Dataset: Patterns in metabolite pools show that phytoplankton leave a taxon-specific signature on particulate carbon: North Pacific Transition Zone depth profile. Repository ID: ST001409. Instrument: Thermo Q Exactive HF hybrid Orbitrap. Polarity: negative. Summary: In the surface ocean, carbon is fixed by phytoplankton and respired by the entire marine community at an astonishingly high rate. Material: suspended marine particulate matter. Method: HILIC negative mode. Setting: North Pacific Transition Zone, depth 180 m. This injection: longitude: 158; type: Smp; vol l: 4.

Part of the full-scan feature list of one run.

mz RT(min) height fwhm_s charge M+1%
143.071 19.21 8.1e4 15 - -
97.972 19.22 1.4e5 27 - -
61.017 19.26 4.4e5 11 - -
60.974 19.26 2.1e5 12 - -
122.967 19.26 1.4e5 44 - -
184.938 19.26 1.1e5 19 - -
122.035 19.30 4.7e5 7 - -
131.035 19.30 3.4e5 7 - -
118.040 19.30 2.8e5 7 - -
133.051 19.30 2.7e5 10 - -
157.051 19.30 2.5e5 5 - -
125.035 19.30 2.4e5 6 - -
175.062 19.30 2.1e5 4 - -
162.067 19.30 2.0e5 10 - -
121.040 19.30 1.9e5 11 - -
149.046 19.30 1.9e5 7 - -
111.055 19.30 1.5e5 11 - -
99.019 19.30 1.3e5 10 - -
120.056 19.32 3.6e5 8 - -
98.024 19.34 3.0e5 7 - -
249.977 19.34 2.3e5 7 - -
65.997 19.34 2.3e5 7 - -
138.066 19.34 2.0e5 4 - -
74.024 19.34 1.7e5 39 - -
137.035 19.34 1.1e5 4 - -
189.078 19.35 1.6e5 5 - -
88.003 19.37 1.2e5 12 - -
61.009 19.38 2.8e5 50 - -
158.925 19.38 1.1e5 8 - -
223.798 19.38 8.5e4 6 - -
61.002 19.40 4.0e5 9 - -
260.874 19.40 1.9e5 15 - -
175.062 19.43 1.8e5 10 - -
125.899 19.45 4.2e5 11 - -
60.980 19.45 1.5e5 8 - -
80.011 19.45 1.2e5 7 - -
186.078 19.51 1.5e5 21 - -
100.039 19.51 9.0e4 10 - -
131.036 19.53 3.2e5 4 - -
118.040 19.53 3.0e5 12 - -
60.975 19.53 2.5e5 20 - -
99.019 19.53 1.4e5 7 - -
163.062 19.54 4.3e5 9 - -
60.957 19.54 4.0e5 39 - -
134.035 19.54 3.9e5 5 - -
105.045 19.54 3.4e5 12 - -
171.067 19.54 2.9e5 10 - -
147.067 19.54 2.5e5 14 - -
65.997 19.54 2.4e5 8 - -
93.008 19.54 2.3e5 18 - -
162.067 19.54 2.2e5 16 - -
159.067 19.54 2.2e5 23 - -
149.046 19.54 1.7e5 6 - -
137.035 19.54 1.6e5 6 - -
72.992 19.54 1.2e5 10 - -
129.055 19.61 1.7e5 79 - -
60.974 19.61 1.7e5 32 - -
192.910 19.62 1.7e5 38 - -
138.019 19.62 1.5e5 11 - -
224.906 19.62 1.4e5 44 - -
213.073 19.62 1.2e5 20 - -
118.903 19.62 1.1e5 26 - -
61.017 19.64 4.0e5 13 - -
113.035 19.65 1.1e5 12 - -
288.887 19.65 1.1e5 7 - -
96.008 19.65 1.0e5 11 - -
61.027 19.69 3.5e5 25 - -
60.980 19.69 2.5e5 8 - -
61.005 19.69 2.1e5 10 - -
61.010 19.69 1.8e5 15 - -
60.978 19.73 1.4e5 8 - -
149.008 19.73 1.2e5 15 - -
188.939 19.77 1.7e5 30 - -
194.927 19.77 9.8e4 7 - -
227.554 19.78 2.2e5 19 - -
173.083 19.80 9.0e4 12 - -
97.972 19.81 1.1e5 7 - -
87.019 19.83 1.3e5 10 - -
138.019 19.84 1.7e5 8 - -
133.051 19.86 2.4e5 20 - -
227.558 19.86 1.9e5 16 - -
258.882 19.86 1.3e5 10 - -
72.008 19.86 1.2e5 7 - -
116.906 19.88 1.3e5 9 - -
120.056 19.89 4.3e5 15 - -
108.019 19.89 2.7e5 8 - -
159.067 19.89 2.5e5 10 - -
125.035 19.89 2.4e5 8 - -
82.040 19.89 2.3e5 11 - -
93.008 19.89 2.3e5 8 - -
97.040 19.89 2.1e5 12 - -
164.046 19.89 1.8e5 7 - -
235.905 19.89 1.5e5 8 - -
177.078 19.89 1.5e5 12 - -
133.040 19.89 1.5e5 8 - -
138.066 19.89 1.5e5 25 - -
149.046 19.89 1.3e5 19 - -
137.035 19.89 1.3e5 15 - -
123.019 19.89 1.1e5 5 - -
187.062 19.89 1.1e5 5 - -
113.035 19.89 1.1e5 9 - -
107.024 19.91 4.5e5 8 - -
122.035 19.91 4.4e5 7 - -
134.035 19.91 3.5e5 12 - -
65.997 19.91 3.5e5 7 - -
121.051 19.91 3.4e5 9 - -
66.009 19.91 3.2e5 6 - -
175.062 19.91 2.6e5 5 - -
121.040 19.91 1.9e5 19 - -
111.055 19.91 1.8e5 12 - -
99.019 19.91 1.8e5 8 - -
152.046 19.91 1.7e5 6 - -
96.008 19.91 1.2e5 6 - -
144.056 19.91 9.7e4 5 - -
130.040 19.92 2.8e5 8 - -
147.067 19.92 1.9e5 31 - -
166.957 19.92 1.8e5 77 - -
114.019 19.92 1.6e5 10 - -
167.057 19.92 9.2e4 7 - -
111.019 19.94 1.9e5 29 - -
60.980 19.97 2.2e5 10 - -
288.887 19.97 1.0e5 18 - -
64.000 19.99 1.3e5 11 - -
80.011 20.00 1.5e5 7 - -
61.027 20.02 4.0e5 13 - -
88.003 20.02 1.7e5 19 - -
394.852 20.03 1.3e5 18 - -
60.957 20.05 2.9e5 16 - -
256.891 20.05 2.0e5 54 - -
118.903 20.05 1.6e5 12 - -
97.040 20.06 1.9e5 6 - -
157.015 20.06 1.4e5 38 - -
138.019 20.06 1.1e5 7 - -
127.896 20.10 2.8e5 20 - -
161.046 20.10 8.6e4 7 - -
125.035 20.11 1.5e5 6 - -
149.009 20.11 1.1e5 9 - -
61.027 20.13 3.4e5 17 - -
137.035 20.13 1.1e5 6 - -
61.005 20.16 2.5e5 3 - -
143.071 20.16 1.4e5 18 - -
235.905 20.16 1.3e5 23 - -
114.019 20.20 1.8e5 10 - -
206.047 20.20 1.1e5 22 - -
157.015 20.25 1.7e5 6 - -
149.046 20.25 1.3e5 6 - -
164.939 20.25 9.8e4 8 - -
60.974 20.28 2.3e5 52 - -
111.055 20.28 1.9e5 22 - -
224.906 20.30 1.1e5 9 - -
157.086 20.31 1.0e5 8 - -
149.008 20.33 1.3e5 16 - -
61.009 20.35 2.6e5 18 - -
61.037 20.35 1.6e5 6 - -
202.073 20.35 1.5e5 15 - -
227.554 20.36 2.1e5 21 - -
186.078 20.36 1.9e5 36 - -
138.066 20.36 1.8e5 8 - -
144.056 20.36 1.4e5 9 - -
146.072 20.36 1.4e5 10 - -
192.910 20.39 1.3e5 24 - -
213.073 20.41 1.2e5 14 - -
60.957 20.42 3.8e5 21 - -
158.008 20.42 1.1e5 16 - -
159.067 20.44 2.5e5 17 - -
175.062 20.44 2.4e5 24 - -
137.035 20.44 1.7e5 30 - -
322.863 20.44 1.3e5 11 - -
226.054 20.46 1.2e5 32 - -
96.008 20.47 1.1e5 9 - -
88.003 20.50 1.1e5 26 - -
140.046 20.50 9.2e4 6 - -
138.066 20.53 1.4e5 14 - -
160.051 20.53 1.1e5 8 - -
65.997 20.55 2.3e5 6 - -
81.045 20.55 2.2e5 23 - -
199.170 20.55 1.2e5 14 - -
177.078 20.55 1.2e5 4 - -
113.035 20.55 1.1e5 14 - -
166.062 20.55 1.1e5 5 - -
264.900 20.55 9.6e4 7 - -
107.024 20.56 2.8e5 16 - -
162.067 20.56 2.3e5 18 - -
61.010 20.56 1.7e5 8 - -
201.078 20.56 8.5e4 7 - -
107.933 20.60 1.9e5 8 - -
158.008 20.60 1.2e5 4 - -
224.906 20.61 1.3e5 6 - -
80.011 20.63 1.4e5 27 - -
72.992 20.63 1.1e5 5 - -
61.009 20.64 2.0e5 25 - -
61.027 20.66 4.0e5 13 - -
213.073 20.67 1.2e5 9 - -
163.062 20.69 4.0e5 16 - -
65.013 20.69 3.8e5 21 - -
105.045 20.69 3.1e5 6 - -
99.019 20.69 2.2e5 7 - -
125.035 20.69 2.2e5 20 - -
97.972 20.71 1.1e5 8 - -
158.934 20.72 1.4e5 42 - -
